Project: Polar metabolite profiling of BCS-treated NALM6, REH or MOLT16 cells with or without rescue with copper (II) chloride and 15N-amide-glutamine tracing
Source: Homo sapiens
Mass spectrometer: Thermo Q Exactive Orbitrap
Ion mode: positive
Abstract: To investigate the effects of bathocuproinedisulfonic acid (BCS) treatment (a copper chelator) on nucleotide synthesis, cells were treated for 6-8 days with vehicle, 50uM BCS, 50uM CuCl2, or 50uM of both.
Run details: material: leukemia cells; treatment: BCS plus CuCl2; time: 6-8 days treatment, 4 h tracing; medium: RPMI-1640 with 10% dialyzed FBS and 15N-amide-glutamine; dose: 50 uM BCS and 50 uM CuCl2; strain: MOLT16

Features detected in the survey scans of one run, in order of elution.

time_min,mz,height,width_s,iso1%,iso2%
3.43,218.066,1.5e5,23,-,-
3.43,128.107,1.2e5,161,-,-
3.43,271.044,1.2e5,19,-,-
3.43,681.478,1.1e5,22,-,-
3.43,354.128,9.7e4,13,-,-
3.45,306.081,8.9e5,22,13,-
3.45,474.009,7.5e5,32,22,-
3.45,124.039,2.7e5,28,-,-
3.45,185.084,2.1e5,25,-,-
3.45,896.846,1.8e5,17,-,-
3.45,316.065,1.6e5,41,-,-
3.45,662.020,1.3e5,15,-,-
3.45,423.150,1.3e5,39,-,-
3.45,328.063,1.2e5,12,-,-
3.48,905.891,4.3e5,25,40,44
3.48,159.077,2.4e5,67,-,-
3.48,599.057,2.4e5,22,-,-
3.48,100.039,2.2e5,19,-,-
3.48,480.948,2.1e5,52,-,-
3.48,900.856,1.5e5,17,-,-
3.48,285.072,1.2e5,7,-,-
3.48,158.081,1.2e5,16,-,-
3.48,147.055,1.2e5,15,-,-
3.48,121.040,1.0e5,6,-,-
3.48,184.061,9.8e4,25,-,-
3.48,100.076,9.5e4,10,-,-
3.50,532.015,2.5e5,23,-,-
3.50,165.066,2.4e5,36,-,-
3.50,123.040,1.2e5,10,-,-
3.50,726.536,1.1e5,7,-,-
3.52,894.847,4.2e5,19,-,-
3.52,152.071,3.3e5,16,-,-
3.52,128.071,2.2e5,92,-,-
3.52,594.042,2.0e5,20,-,-
3.52,284.294,1.8e5,138,-,-
3.52,113.075,1.7e5,7,-,-
3.52,114.068,1.5e5,23,-,-
3.52,302.105,1.2e5,15,-,-
3.52,289.073,1.0e5,16,-,-
3.55,156.077,4.0e5,23,-,-
